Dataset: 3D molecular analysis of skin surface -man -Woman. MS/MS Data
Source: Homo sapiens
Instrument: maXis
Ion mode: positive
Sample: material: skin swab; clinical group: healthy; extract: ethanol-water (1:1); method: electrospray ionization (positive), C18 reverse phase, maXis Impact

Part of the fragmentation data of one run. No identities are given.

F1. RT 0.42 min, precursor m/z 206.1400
mzs = { 206.1401, 132.0991, 133.1029, 179.0483, 114.0287, 126.0598, 125.0607, 196.0741, 96.0831, 166.0872 };
intensities = { 999, 378, 331, 325, 319, 301, 290, 284, 266, 260 };

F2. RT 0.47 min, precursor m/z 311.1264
mzs = { 182.0793, 135.0386, 203.0151, 222.0438, 120.0505, 248.2371, 136.0782, 207.1091, 248.0928, 103.0548 };
intensities = { 999, 938, 731, 694, 670, 670, 646, 646, 646, 633 };

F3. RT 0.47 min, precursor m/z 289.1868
mzs = { 289.1854, 272.1659, 159.0966, 227.0751, 224.0829, 129.0968, 140.0805, 212.1329, 271.1342, 171.1125 };
intensities = { 999, 488, 472, 465, 441, 434, 426, 418, 418, 395 };

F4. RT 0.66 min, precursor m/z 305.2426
mzs = { 286.1357, 147.1205, 286.1896, 245.1705, 113.0594, 153.0426, 178.1147, 289.1060, 284.8914, 139.8827 };
intensities = { 999, 979, 899, 819, 779, 779, 779, 779, 719, 659 };

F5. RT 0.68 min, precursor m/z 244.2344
mzs = { 229.1196, 228.9746, 215.1322, 191.1394, 242.0581, 227.0872, 142.0852, 201.0379, 201.1309, 130.0461 };
intensities = { 999, 677, 599, 588, 555, 544, 533, 533, 500, 488 };

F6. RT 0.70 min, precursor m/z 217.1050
mzs = { 116.1124, 197.0479, 199.0983, 115.0789, 123.0855, 160.9750, 124.0811, 215.0534, 164.9843, 200.9194 };
intensities = { 999, 922, 884, 845, 749, 710, 653, 519, 422, 346 };

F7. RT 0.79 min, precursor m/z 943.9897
mzs = { 943.9922, 295.1744, 656.4540, 442.0235, 702.9326, 847.7983, 650.7401, 227.0780, 294.2007, 932.7332 };
intensities = { 999, 350, 278, 264, 264, 250, 243, 235, 235, 228 };

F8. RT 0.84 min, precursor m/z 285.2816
mzs = { 285.2787, 225.1121, 255.0724, 121.0361, 167.1129, 283.2571, 135.0387, 242.0240, 267.1542, 283.1206 };
intensities = { 999, 446, 419, 405, 317, 317, 310, 297, 290, 290 };

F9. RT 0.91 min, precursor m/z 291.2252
mzs = { 160.1319, 142.1190, 289.2346, 274.2184, 195.0081, 265.0180, 160.1704, 247.9989, 102.0913, 179.0749 };
intensities = { 999, 988, 652, 576, 521, 510, 489, 489, 478, 478 };

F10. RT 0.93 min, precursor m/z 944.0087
mzs = { 205.0904, 445.1044, 447.5346, 884.7113, 730.8919, 637.1096, 784.9794, 892.0908, 791.7297, 251.0956 };
intensities = { 999, 938, 877, 877, 856, 836, 836, 836, 795, 734 };

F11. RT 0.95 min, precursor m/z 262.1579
mzs = { 135.1104, 204.0857, 198.0409, 209.1233, 133.1029, 130.0438, 250.0309, 205.0906, 144.9535, 245.0927 };
intensities = { 999, 828, 728, 685, 657, 642, 628, 614, 599, 585 };

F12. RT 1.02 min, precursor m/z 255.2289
mzs = { 219.2130, 187.9689, 129.0922, 139.1093, 208.9505, 195.0970, 232.0717, 239.1481, 150.9862, 196.0628 };
intensities = { 999, 697, 616, 616, 616, 593, 581, 581, 546, 546 };

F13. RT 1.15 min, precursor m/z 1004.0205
mzs = { 944.0260, 788.8264, 943.9740, 868.1204, 916.0573, 741.4870, 898.0157, 748.4836, 935.6049, 120.0702 };
intensities = { 999, 394, 356, 340, 340, 333, 325, 303, 288, 280 };

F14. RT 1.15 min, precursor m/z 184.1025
mzs = { 141.9554, 140.0475, 99.9469, 165.0610, 182.0810, 108.9164, 79.9858, 146.9298, 159.9740, 112.9558 };
intensities = { 999, 817, 787, 787, 772, 726, 696, 696, 636, 605 };

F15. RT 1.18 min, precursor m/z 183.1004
mzs = { 183.0980, 141.9573, 181.0735, 123.0412, 97.9681, 137.0909, 99.0416, 111.0432, 155.9766, 140.9534 };
intensities = { 999, 298, 181, 158, 107, 93, 92, 88, 87, 83 };

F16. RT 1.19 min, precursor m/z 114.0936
mzs = { 114.0899, 100.5127 };
intensities = { 999, 371 };

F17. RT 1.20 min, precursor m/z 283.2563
mzs = { 235.1060, 167.0753, 225.1507, 121.1061, 199.1431, 257.2491, 244.9866, 236.1370, 166.0878, 281.1314 };
intensities = { 999, 978, 603, 562, 531, 531, 520, 500, 489, 458 };

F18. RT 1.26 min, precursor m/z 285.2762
mzs = { 285.2739, 243.2365, 269.0705, 143.0715, 241.0559, 248.2393, 177.1652, 159.0817, 188.0892, 154.9791 };
intensities = { 999, 284, 262, 244, 240, 227, 214, 209, 205, 196 };

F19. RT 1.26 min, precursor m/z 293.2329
mzs = { 160.1334, 183.0934, 155.1105, 142.1327, 237.0341, 118.0679, 103.0488, 131.9596, 205.0935, 229.0771 };
intensities = { 999, 436, 368, 346, 315, 308, 300, 300, 300, 285 };

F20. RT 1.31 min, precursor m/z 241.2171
mzs = { 140.0475, 149.0167, 180.1284, 239.1252, 198.0185, 223.1098, 183.1729, 195.1221, 171.1376, 205.2074 };
intensities = { 999, 936, 856, 856, 793, 745, 729, 698, 602, 602 };

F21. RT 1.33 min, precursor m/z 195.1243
mzs = { 154.9815, 95.0867, 151.0694, 140.1441, 153.9500, 152.9786, 151.0376, 140.9817, 110.1390 };
intensities = { 999, 734, 642, 550, 520, 438, 387, 235, 61 };

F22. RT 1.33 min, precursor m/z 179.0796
mzs = { 126.9978, 117.9316, 158.9636, 141.9570, 177.1571, 128.9476, 161.0557 };
intensities = { 999, 833, 740, 721, 611, 574, 555 };

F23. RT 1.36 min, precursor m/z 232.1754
mzs = { 132.0991, 112.9917, 178.1201, 179.0829, 230.1596, 123.0457, 117.0752, 185.1311, 202.8649, 116.0695 };
intensities = { 999, 772, 658, 658, 624, 568, 500, 500, 477, 443 };

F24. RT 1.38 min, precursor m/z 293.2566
mzs = { 291.0872, 208.0656, 198.8148, 92.1024, 291.1436, 160.1340, 246.9815, 291.2319, 165.0625, 148.0587 };
intensities = { 999, 390, 361, 349, 331, 307, 307, 301, 284, 278 };

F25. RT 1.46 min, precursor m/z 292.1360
mzs = { 160.1296, 207.0600, 139.0409, 147.0506, 103.0953, 161.1518, 285.1806, 268.9073, 189.0211, 123.0445 };
intensities = { 999, 525, 409, 303, 267, 262, 257, 247, 227, 222 };

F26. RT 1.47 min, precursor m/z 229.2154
mzs = { 116.0690, 120.0244, 211.0147, 165.1249, 131.9710, 142.9405, 132.1078, 132.9124, 183.1165, 186.0448 };
intensities = { 999, 439, 417, 402, 388, 388, 381, 381, 374, 367 };

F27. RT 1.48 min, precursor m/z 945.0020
mzs = { 415.9503, 777.2261, 821.8141, 586.9246, 668.8322, 414.1378, 642.0377, 506.1476, 869.9687, 706.4995 };
intensities = { 999, 642, 642, 617, 604, 530, 530, 481, 432, 407 };

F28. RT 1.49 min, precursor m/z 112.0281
mzs = { 110.1078, 112.0250, 110.0661, 108.9477 };
intensities = { 999, 961, 829, 811 };

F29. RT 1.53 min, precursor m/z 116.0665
mzs = { 114.0897, 98.9546, 114.1053, 111.9786, 114.0543, 114.1265 };
intensities = { 999, 964, 912, 788, 718, 543 };

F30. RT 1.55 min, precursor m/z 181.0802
mzs = { 141.9621, 159.9464, 142.9691, 133.8756, 140.0453, 137.0164, 156.9103 };
intensities = { 999, 571, 559, 487, 464, 428, 214 };
